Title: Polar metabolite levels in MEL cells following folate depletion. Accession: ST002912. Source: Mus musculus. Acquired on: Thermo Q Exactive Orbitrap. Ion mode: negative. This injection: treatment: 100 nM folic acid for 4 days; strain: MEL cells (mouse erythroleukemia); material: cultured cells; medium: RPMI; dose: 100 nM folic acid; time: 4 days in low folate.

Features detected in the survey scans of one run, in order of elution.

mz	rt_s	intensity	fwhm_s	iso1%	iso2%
177.932	1195	4.2e5	26	-	-
378.770	1195	1.9e5	23	-	-
652.600	1195	1.9e5	20	-	-
239.863	1195	1.8e5	25	-	-
750.560	1195	1.6e5	17	-	-
434.737	1195	1.5e5	19	-	-
150.947	1195	1.1e5	34	-	-
638.688	1195	1.1e5	20	-	-
202.919	1195	1.1e5	47	-	-
392.786	1195	1.0e5	22	-	-
674.620	1195	9.9e4	17	-	-
280.851	1195	9.8e4	20	-	-
812.561	1195	8.2e4	12	-	-
834.541	1195	7.7e4	17	-	-
357.796	1195	7.1e4	23	-	-
472.752	1195	6.9e4	28	-	-
194.908	1195	6.6e4	25	-	-
475.734	1195	6.2e4	22	-	-
638.624	1195	5.9e4	16	-	-
194.937	1195	5.3e4	28	-	-
914.451	1195	4.0e4	15	-	-
154.851	1195	3.8e4	22	-	-
974.452	1195	3.8e4	9	-	-
594.665	1195	3.6e4	13	-	-
418.822	1195	3.6e4	13	-	-
238.876	1195	3.5e4	25	-	-
706.569	1195	3.2e4	16	-	-
499.715	1195	3.1e4	12	-	-
476.729	1196	4.1e5	23	-	-
232.906	1196	3.0e5	34	-	-
242.896	1196	2.4e5	28	-	-
162.954	1196	2.4e5	31	-	-
314.852	1196	2.1e5	29	-	-
340.815	1196	2.0e5	23	22	-
752.559	1196	1.4e5	17	-	-
676.646	1196	1.4e5	17	-	-
340.831	1196	1.1e5	31	-	-
240.864	1196	9.6e4	23	-	-
910.454	1196	7.8e4	13	-	-
620.717	1196	6.6e4	20	-	-
